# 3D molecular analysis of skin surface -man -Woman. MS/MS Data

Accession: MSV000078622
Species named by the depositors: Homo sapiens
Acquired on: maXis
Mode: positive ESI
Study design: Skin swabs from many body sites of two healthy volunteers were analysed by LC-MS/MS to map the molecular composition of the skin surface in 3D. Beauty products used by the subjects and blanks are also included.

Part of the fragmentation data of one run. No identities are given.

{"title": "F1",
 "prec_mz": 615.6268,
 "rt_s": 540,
 "peaks": [[135.001, 224], [247.019, 230], [253.161, 250], [309.988, 257], [341.998, 309], [345.906, 224], [347.169, 303], [389.179, 322], [444.243, 224], [478.344, 270], [512.029, 263], [538.365, 230], [560.405, 250], [568.019, 382], [582.402, 507], [586.389, 290], [611.422, 303], [611.941, 1000], [612.411, 336], [612.775, 362], [613.347, 257], [613.440, 250]]}

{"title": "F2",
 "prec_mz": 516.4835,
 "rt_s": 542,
 "peaks": [[130.144, 597], [135.001, 645], [178.009, 758], [197.974, 758], [220.165, 661], [226.957, 678], [244.975, 645], [261.150, 613], [263.157, 661], [280.986, 726], [309.998, 613], [320.865, 678], [352.902, 597], [353.313, 613], [362.922, 726], [379.911, 758], [382.302, 1000], [431.899, 678], [435.081, 678], [447.900, 774], [468.900, 791], [514.233, 806]]}

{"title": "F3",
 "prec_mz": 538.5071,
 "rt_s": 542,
 "peaks": [[117.088, 537], [135.006, 806], [202.989, 522], [226.948, 552], [239.081, 522], [243.951, 582], [265.960, 612], [268.963, 851], [270.997, 627], [315.000, 1000], [362.926, 552], [404.831, 508], [405.972, 627], [406.953, 582], [430.908, 597], [467.401, 597], [474.938, 567], [490.994, 672], [507.815, 687], [535.326, 642], [536.387, 926], [536.506, 627]]}

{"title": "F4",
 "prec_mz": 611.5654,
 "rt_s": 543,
 "peaks": [[135.003, 946], [163.031, 709], [166.091, 746], [174.945, 800], [270.981, 1000], [372.902, 709], [415.273, 819], [430.915, 946], [437.832, 819], [472.932, 837], [474.517, 800], [474.933, 764], [527.278, 855], [543.390, 855], [576.887, 727], [577.901, 746], [589.433, 782], [608.360, 946], [609.384, 964], [609.415, 782], [609.464, 819], [609.892, 873]]}

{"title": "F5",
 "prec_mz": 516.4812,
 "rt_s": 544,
 "peaks": [[158.961, 387], [200.868, 434], [215.171, 368], [226.945, 368], [226.969, 509], [228.954, 490], [242.918, 368], [246.981, 330], [263.163, 387], [309.993, 358], [314.997, 1000], [333.082, 330], [338.965, 424], [379.912, 406], [380.801, 368], [382.301, 358], [409.318, 358], [462.223, 396], [498.255, 368], [513.299, 472], [513.360, 406], [514.427, 340]]}

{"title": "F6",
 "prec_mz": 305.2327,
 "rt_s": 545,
 "peaks": [[192.991, 327], [249.781, 439], [268.891, 290], [275.156, 411], [290.056, 337], [303.100, 1000]]}

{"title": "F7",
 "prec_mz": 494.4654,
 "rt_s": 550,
 "peaks": [[178.992, 620], [205.026, 505], [226.888, 563], [226.954, 609], [230.831, 528], [252.898, 563], [309.999, 437], [354.886, 414], [357.157, 586], [362.922, 850], [368.795, 517], [409.147, 482], [423.354, 414], [423.953, 402], [429.294, 448], [430.912, 1000], [430.949, 425], [449.918, 402], [451.359, 460], [452.306, 402], [463.260, 643], [492.144, 620]]}

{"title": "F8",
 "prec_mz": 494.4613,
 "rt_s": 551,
 "peaks": [[226.953, 1000], [271.013, 518], [271.899, 424], [294.932, 412], [296.956, 447], [353.235, 506], [362.927, 541], [362.951, 682], [384.870, 471], [423.940, 471], [425.133, 518], [428.087, 600], [430.919, 506], [437.251, 612], [441.802, 400], [462.267, 506], [467.837, 424], [478.832, 412], [491.293, 471], [491.334, 435], [492.252, 730], [492.290, 553]]}

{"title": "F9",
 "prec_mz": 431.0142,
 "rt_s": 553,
 "peaks": [[109.006, 64], [133.105, 132], [135.029, 142], [158.992, 112], [225.925, 81], [226.990, 1000], [227.994, 203], [256.038, 78], [293.221, 125], [294.988, 81], [312.356, 115], [362.975, 51], [363.013, 153], [420.188, 156], [428.374, 241], [429.300, 129], [429.382, 166], [429.481, 156]]}

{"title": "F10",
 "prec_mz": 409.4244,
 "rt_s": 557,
 "peaks": [[135.002, 1000], [208.942, 356], [235.763, 230], [270.970, 333], [272.978, 322], [335.793, 218], [339.357, 540], [359.032, 402], [363.927, 310], [365.382, 540], [371.175, 379], [371.823, 425], [382.188, 299], [392.885, 276], [398.454, 184], [405.231, 138], [406.694, 437], [407.204, 575]]}

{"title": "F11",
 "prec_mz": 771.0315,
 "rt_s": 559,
 "peaks": [[226.951, 1000], [232.909, 244], [268.953, 207], [283.720, 225], [285.994, 225], [294.945, 253], [362.927, 268], [363.935, 216], [451.125, 207], [492.878, 235], [522.823, 230], [566.893, 338], [634.871, 474], [635.884, 225], [729.080, 263], [735.709, 211], [744.038, 286], [767.058, 221], [768.149, 230], [768.852, 282], [769.469, 301], [771.025, 216]]}

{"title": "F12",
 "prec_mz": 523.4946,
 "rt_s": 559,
 "peaks": [[162.906, 429], [184.893, 1000], [281.165, 407], [304.970, 396], [315.007, 461], [349.196, 417], [386.827, 374], [386.995, 582], [408.867, 363], [411.737, 615], [431.448, 505], [434.943, 396], [439.157, 494], [441.194, 604], [452.318, 396], [456.836, 429], [464.257, 429], [474.924, 385], [499.984, 407], [520.343, 396], [521.280, 494], [521.359, 505]]}

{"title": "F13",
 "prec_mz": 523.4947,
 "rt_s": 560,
 "peaks": [[184.888, 546], [199.163, 507], [226.942, 520], [253.066, 693], [263.125, 493], [285.012, 427], [310.065, 493], [388.869, 560], [389.847, 427], [406.963, 560], [455.353, 413], [457.334, 467], [457.883, 413], [458.411, 573], [483.287, 507], [520.352, 440], [521.173, 587], [521.264, 493], [521.313, 626], [521.350, 1000], [521.384, 587], [521.873, 600]]}

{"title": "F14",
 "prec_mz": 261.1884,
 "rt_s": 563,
 "peaks": [[111.001, 600], [127.004, 883], [169.162, 550], [178.790, 1000], [239.872, 517], [243.289, 617], [259.076, 783], [259.123, 750], [259.247, 267]]}

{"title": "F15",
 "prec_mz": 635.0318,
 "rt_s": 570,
 "peaks": [[158.965, 620], [224.971, 151], [226.950, 1000], [227.094, 164], [228.951, 154], [270.983, 151], [279.204, 188], [311.288, 123], [362.928, 264], [430.914, 524], [431.903, 175], [498.899, 634], [499.898, 243], [566.887, 247], [567.882, 144], [616.341, 168], [632.446, 229], [633.112, 154], [633.333, 219], [633.385, 161], [633.423, 164], [633.447, 301]]}

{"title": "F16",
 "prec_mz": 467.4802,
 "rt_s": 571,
 "peaks": [[129.983, 457], [135.001, 407], [146.061, 494], [227.014, 469], [264.052, 457], [265.956, 1000], [266.960, 457], [268.894, 432], [294.936, 420], [307.338, 555], [315.014, 469], [331.153, 494], [378.901, 494], [381.146, 469], [382.099, 432], [421.946, 469], [464.300, 432], [465.228, 889], [465.257, 617], [465.326, 420], [465.356, 704], [465.398, 691]]}

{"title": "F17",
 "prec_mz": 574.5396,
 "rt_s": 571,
 "peaks": [[174.022, 709], [226.945, 481], [395.734, 380], [406.951, 595], [423.300, 557], [430.919, 456], [438.936, 367], [440.935, 468], [442.298, 557], [460.860, 494], [470.287, 797], [503.175, 468], [505.866, 417], [509.237, 595], [528.283, 481], [544.783, 595], [571.364, 848], [571.398, 658], [571.738, 645], [571.903, 1000], [572.399, 683], [572.895, 417]]}

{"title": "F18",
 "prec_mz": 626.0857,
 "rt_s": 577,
 "peaks": [[175.087, 267], [176.073, 267], [215.104, 227], [216.914, 320], [226.950, 512], [270.974, 436], [282.692, 349], [285.213, 250], [455.004, 267], [488.883, 227], [488.920, 256], [490.887, 273], [539.269, 250], [556.862, 233], [579.868, 256], [595.331, 233], [604.077, 302], [623.459, 343], [623.508, 1000], [623.921, 221], [624.570, 291], [626.089, 227]]}

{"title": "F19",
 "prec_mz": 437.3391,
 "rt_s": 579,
 "peaks": [[199.104, 889], [216.923, 963], [218.106, 259], [233.110, 630], [264.925, 889], [298.982, 759], [315.024, 593], [330.903, 963], [353.934, 741], [357.774, 908], [368.118, 722], [384.818, 704], [389.898, 722], [401.239, 815], [407.248, 500], [433.314, 259], [434.263, 1000], [435.275, 426]]}

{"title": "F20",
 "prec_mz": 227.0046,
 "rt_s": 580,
 "peaks": [[90.976, 298], [98.963, 305], [141.069, 258], [144.089, 119], [145.103, 265], [158.961, 1000], [167.139, 212], [183.080, 199], [185.099, 265], [188.114, 219], [197.157, 238], [205.220, 79], [210.126, 166], [212.118, 311]]}

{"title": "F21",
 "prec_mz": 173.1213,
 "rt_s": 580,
 "peaks": [[107.992, 766], [108.079, 787], [115.902, 1000], [147.005, 915], [160.114, 1000]]}

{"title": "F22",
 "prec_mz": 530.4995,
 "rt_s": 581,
 "peaks": [[120.986, 469], [139.004, 459], [216.947, 378], [226.947, 602], [256.965, 510], [270.984, 490], [294.939, 337], [360.912, 459], [362.926, 459], [372.664, 378], [381.178, 337], [393.903, 418], [394.014, 367], [395.224, 429], [430.921, 378], [447.886, 408], [465.892, 408], [485.195, 388], [498.953, 459], [507.254, 449], [527.291, 592], [527.425, 1000]]}

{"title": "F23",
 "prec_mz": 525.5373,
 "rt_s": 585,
 "peaks": [[126.864, 507], [135.007, 479], [184.898, 548], [226.941, 507], [252.963, 507], [270.989, 521], [323.016, 616], [323.964, 603], [331.935, 671], [334.928, 425], [388.850, 561], [403.245, 452], [409.325, 534], [450.018, 548], [456.945, 493], [457.281, 425], [478.908, 630], [483.346, 438], [522.103, 411], [523.208, 644], [523.597, 1000], [523.732, 507]]}

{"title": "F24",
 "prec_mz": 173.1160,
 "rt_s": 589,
 "peaks": [[84.885, 200], [130.060, 836], [131.074, 1000], [135.104, 618], [146.094, 672]]}

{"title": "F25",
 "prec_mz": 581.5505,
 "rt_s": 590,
 "peaks": [[175.962, 363], [190.204, 372], [226.949, 1000], [270.987, 322], [271.977, 339], [311.987, 339], [325.019, 363], [405.855, 397], [439.370, 422], [446.877, 438], [447.915, 389], [448.041, 322], [449.036, 446], [483.356, 330], [499.237, 339], [515.275, 322], [544.281, 347], [544.323, 389], [552.608, 463], [578.580, 372], [578.668, 537], [579.347, 578]]}

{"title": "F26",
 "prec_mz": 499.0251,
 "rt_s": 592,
 "peaks": [[158.965, 380], [206.094, 115], [226.950, 787], [231.095, 87], [236.299, 78], [240.073, 83], [294.936, 141], [333.134, 107], [354.336, 87], [362.926, 1000], [362.970, 89], [411.169, 83], [429.208, 91], [430.673, 95], [430.912, 362], [432.923, 95], [456.837, 83], [459.939, 89], [463.774, 91], [496.588, 91], [497.264, 91], [497.396, 85]]}

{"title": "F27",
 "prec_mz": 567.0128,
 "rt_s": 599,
 "peaks": [[126.137, 97], [158.964, 104], [226.950, 1000], [227.026, 130], [228.958, 114], [238.119, 85], [294.935, 159], [295.952, 116], [362.928, 981], [363.947, 92], [408.977, 118], [430.913, 633], [431.926, 116], [432.917, 145], [455.974, 95], [483.335, 76], [532.348, 83], [534.619, 156], [564.421, 92], [564.459, 116], [565.211, 83], [565.343, 92]]}

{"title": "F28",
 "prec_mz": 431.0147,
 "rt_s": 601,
 "peaks": [[113.861, 194], [158.962, 336], [205.015, 147], [221.140, 228], [226.950, 1000], [227.953, 185], [228.954, 190], [236.889, 256], [312.293, 213], [369.115, 171], [389.249, 242], [413.867, 66], [428.230, 180], [429.318, 208]]}

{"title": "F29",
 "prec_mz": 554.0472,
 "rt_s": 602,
 "peaks": [[104.990, 165], [149.992, 250], [211.105, 183], [234.906, 165], [242.926, 165], [283.948, 179], [314.188, 201], [402.137, 129], [473.833, 134], [486.064, 147], [487.276, 156], [489.942, 156], [505.982, 161], [509.415, 134], [510.419, 371], [542.445, 205], [550.510, 152], [550.629, 504], [551.262, 192], [551.630, 1000], [551.753, 174], [552.361, 129]]}

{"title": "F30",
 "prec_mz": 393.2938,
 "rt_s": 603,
 "peaks": [[190.910, 301], [244.928, 562], [258.893, 1000], [259.917, 575], [260.893, 452], [358.030, 397], [391.105, 479]]}

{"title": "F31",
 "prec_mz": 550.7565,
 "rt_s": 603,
 "peaks": [[133.084, 828], [136.046, 500], [245.822, 516], [268.008, 844], [298.350, 1000], [299.345, 750], [334.956, 609], [357.157, 672], [382.745, 547], [427.984, 563], [432.189, 688], [439.992, 609], [457.760, 609], [484.246, 797], [502.159, 609], [522.215, 609], [531.848, 484], [533.281, 828], [543.883, 750], [546.950, 641], [547.541, 641], [548.618, 641]]}

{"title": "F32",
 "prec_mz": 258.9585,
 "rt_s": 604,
 "peaks": [[91.116, 523], [193.080, 864], [257.102, 1000]]}

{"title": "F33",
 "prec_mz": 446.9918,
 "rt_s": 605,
 "peaks": [[106.952, 287], [174.941, 553], [175.954, 193], [180.136, 280], [187.219, 227], [226.945, 313], [242.925, 1000], [243.944, 273], [244.921, 200], [256.935, 220], [310.924, 200], [311.127, 233], [381.092, 213], [381.292, 260], [381.308, 187], [381.319, 393], [401.167, 180], [445.287, 200]]}

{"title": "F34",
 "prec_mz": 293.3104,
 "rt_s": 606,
 "peaks": [[124.110, 264], [142.125, 434], [151.992, 372], [158.112, 109], [158.967, 396], [160.054, 295], [160.131, 1000], [161.137, 341], [226.969, 240], [273.212, 295], [291.121, 396]]}

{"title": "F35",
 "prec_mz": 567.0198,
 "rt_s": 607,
 "peaks": [[123.950, 193], [129.992, 166], [158.972, 166], [226.950, 1000], [227.956, 230], [261.137, 143], [267.045, 155], [291.227, 136], [294.936, 479], [362.927, 521], [362.959, 121], [364.934, 162], [430.914, 419], [430.986, 200], [432.917, 128], [437.182, 132], [439.187, 143], [475.181, 121], [533.336, 143], [543.363, 200], [564.416, 170], [565.352, 181]]}

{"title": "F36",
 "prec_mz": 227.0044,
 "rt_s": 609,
 "peaks": [[76.047, 717], [90.977, 830], [108.116, 792], [142.990, 792], [157.090, 340], [158.099, 905], [158.965, 887], [165.113, 1000], [176.954, 887], [182.096, 717], [185.006, 792], [185.110, 943], [211.108, 698], [212.037, 924], [225.102, 792]]}
